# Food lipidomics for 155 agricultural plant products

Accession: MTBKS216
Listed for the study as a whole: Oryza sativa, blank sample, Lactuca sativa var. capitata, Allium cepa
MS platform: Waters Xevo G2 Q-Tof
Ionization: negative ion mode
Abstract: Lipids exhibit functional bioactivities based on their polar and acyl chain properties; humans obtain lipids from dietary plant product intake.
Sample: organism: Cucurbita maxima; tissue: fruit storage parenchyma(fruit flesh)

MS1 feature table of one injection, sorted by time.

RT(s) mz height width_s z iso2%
733 107.026 2.5e2 1 - -
734 322.717 5.3e2 2 - -
734 727.408 2.9e2 3 - -
734 737.434 2.7e2 3 - -
734 732.439 2.2e2 3 - -
735 144.878 6.9e2 1 - -
735 324.713 3.3e2 3 - -
735 106.041 4.0e2 2 - -
735 697.477 3.7e2 3 - -
735 124.053 3.2e2 3 - -
736 754.428 4.1e2 2 - -
736 320.720 3.9e2 3 - -
736 123.056 2.5e2 1 - -
736 197.804 4.0e2 2 - -
736 195.810 4.3e2 7 - -
736 199.805 3.6e2 2 - -
736 148.049 3.2e2 3 - -
736 160.840 2.7e2 3 - -
736 146.966 2.0e2 1 - -
737 727.424 2.6e2 2 - -
737 286.756 1.9e2 2 - -
738 320.715 5.4e2 12 - -
738 697.481 4.8e2 3 - -
738 144.878 3.7e2 2 - -
738 245.948 5.5e2 1 - -
738 672.470 5.6e2 2 - -
738 695.457 5.6e2 1 - -
738 692.442 4.0e2 3 - -
738 123.054 2.8e2 5 - -
738 187.941 1.9e2 4 - -
738 732.437 3.6e2 2 - -
738 231.930 2.2e2 2 - -
739 699.493 3.4e2 1 - -
739 127.052 2.6e2 1 - -
739 160.844 1.8e2 2 - -
739 144.885 4.0e2 1 - -
739 182.975 2.0e2 1 - -
739 695.467 4.1e2 2 - -
739 144.876 3.1e2 2 - -
739 146.963 2.7e2 2 - -
739 106.036 2.7e2 4 - -
739 755.442 2.5e2 3 - -
740 130.039 2.6e2 2 - -
740 692.447 5.3e2 4 - -
740 100.932 3.8e2 2 - -
740 672.477 3.3e2 1 - -
741 197.810 6.4e2 4 - -
741 694.458 4.7e2 2 - -
741 698.487 2.7e2 4 - -
741 790.412 2.4e2 1 - -
741 729.420 3.5e2 1 - -
741 142.881 3.1e2 5 - -
742 492.110 1.8e2 2 - -
742 221.844 3.8e2 1 - -
742 485.291 2.0e2 1 - -
742 696.468 2.6e2 4 - -
743 199.805 2.9e2 1 - -
743 124.049 2.1e2 4 - -
743 732.448 3.5e2 2 - -
743 144.884 3.1e2 3 - -
744 144.881 4.0e2 6 - -
744 697.481 4.2e2 3 - -
744 197.807 5.1e2 2 - -
744 136.050 1.9e2 2 - -
745 146.966 4.5e2 2 - -
745 123.056 3.4e2 3 - -
745 197.809 3.0e2 4 - -
745 733.453 2.0e2 5 - -
745 134.037 3.2e2 2 - -
745 119.946 3.0e2 1 - -
745 789.408 2.0e2 3 - -
745 756.437 4.9e2 3 - -
745 106.042 3.2e2 1 - -
746 694.472 4.1e2 2 - -
746 485.292 2.1e2 3 - -
746 113.000 2.7e2 3 - -
746 732.457 5.5e2 1 - -
747 697.494 2.8e2 2 - -
747 182.841 2.1e2 2 - -
747 219.845 3.2e2 3 - -
748 672.471 6.3e2 6 - -
748 146.966 1.9e2 2 - -
748 195.811 3.2e2 5 - -
748 694.451 4.0e2 2 - -
748 485.280 2.8e2 1 - -
749 692.440 5.5e2 2 - -
749 727.412 4.4e2 3 - -
749 123.055 3.7e2 2 - -
749 245.948 3.6e2 2 - -
749 754.439 3.3e2 3 - -
749 121.041 3.8e2 2 - -
749 734.457 2.4e2 2 - -
750 187.940 2.5e2 2 - -
750 121.029 1.8e2 1 - -
750 320.717 4.1e2 2 - -
750 197.809 4.0e2 3 - -
750 182.838 2.2e2 1 - -
750 737.435 1.9e2 2 - -
751 813.334 2.3e2 3 - -
751 106.043 4.3e2 1 - -
751 697.476 4.2e2 2 - -
751 139.010 3.5e2 1 - -
751 100.932 2.0e2 3 - -
751 692.447 4.1e2 3 - -
752 755.437 4.7e2 1 - -
752 187.947 3.0e2 1 - -
752 430.632 2.1e2 2 - -
752 195.814 3.3e2 3 - -
752 134.033 2.5e2 2 - -
752 673.474 2.5e2 3 - -
752 789.410 3.2e2 3 - -
752 138.023 2.5e2 2 - -
752 125.035 2.2e2 2 - -
753 322.718 6.1e2 2 - -
753 692.434 5.6e2 3 - -
753 197.808 3.8e2 1 - -
753 732.453 3.2e2 4 - -
753 698.496 2.3e2 2 - -
753 696.461 2.0e2 2 - -
754 146.967 3.3e2 1 - -
754 673.472 2.1e2 2 - -
754 789.391 5.0e2 1 - -
754 738.452 2.0e2 2 - -
754 106.038 3.1e2 2 - -
755 231.930 1.9e2 3 - -
755 123.055 3.5e2 2 - -
755 485.278 2.2e2 2 - -
755 110.044 1.9e2 3 - -
756 148.052 2.4e2 2 - -
756 197.809 1.9e2 2 - -
757 286.754 2.8e2 2 - -
757 485.283 2.8e2 2 - -
757 130.042 2.3e2 2 - -
757 124.053 2.5e2 1 - -
757 137.027 2.1e2 2 - -
757 320.715 5.6e2 3 - -
758 158.979 3.7e2 2 - -
758 120.057 2.0e2 2 - -
758 790.415 1.9e2 2 - -
758 322.717 4.9e2 4 - -
758 696.474 2.2e2 2 - -
758 694.450 5.6e2 4 - -
758 791.404 4.2e2 1 - -
758 139.003 2.2e2 5 - -
758 698.494 2.2e2 1 - -
759 124.052 3.6e2 4 - -
759 182.835 3.0e2 2 - -
759 696.461 4.2e2 2 - -
759 768.401 3.2e2 2 - -
760 697.481 4.8e2 5 - -
760 127.049 2.4e2 5 - -
760 430.622 3.9e2 2 - -
760 123.057 2.6e2 2 - -
760 134.034 4.0e2 1 - -
760 324.712 2.7e2 3 - -
761 106.039 3.5e2 3 - -
761 148.053 3.0e2 2 - -
761 811.373 2.5e2 2 - -
761 201.952 2.0e2 1 - -
762 123.054 3.5e2 3 - -
762 157.931 3.2e2 1 - -
762 698.482 3.5e2 2 - -
762 696.471 3.0e2 3 - -
762 692.450 4.5e2 2 - -
762 767.423 6.3e2 4 - -
763 790.408 3.4e2 2 - -
763 142.882 5.9e2 3 - -
763 145.046 2.5e2 2 - -
763 769.433 2.8e2 2 - -
763 187.942 2.2e2 1 - -
763 753.542 1.9e2 2 - -
764 320.719 4.3e2 5 - -
764 197.804 2.9e2 3 - -
764 162.839 2.3e2 2 - -
764 739.449 2.0e2 2 - -
764 673.503 3.4e2 3 - -
764 754.419 3.2e2 3 - -
764 791.422 2.4e2 4 1 -
764 134.037 2.2e2 2 - -
764 783.441 1.9e2 2 - -
764 692.436 6.0e2 2 - -
764 767.411 5.3e2 3 - -
765 322.714 6.3e2 5 - -
765 137.004 6.8e2 1 - -
765 182.836 2.2e2 5 - -
765 144.882 5.5e2 3 - -
766 106.041 3.3e2 4 - -
766 107.024 2.2e2 3 - -
766 219.847 5.2e2 4 - -
766 320.713 5.0e2 3 - -
766 197.807 4.4e2 3 - -
766 768.422 2.0e2 3 - -
767 732.431 3.4e2 2 - -
767 789.400 3.4e2 3 - -
767 737.444 3.3e2 3 - -
767 187.940 2.4e2 2 - -
767 754.437 2.6e2 4 - -
767 257.820 2.3e2 2 - -
767 322.720 5.2e2 2 - -
767 768.395 2.6e2 2 - -
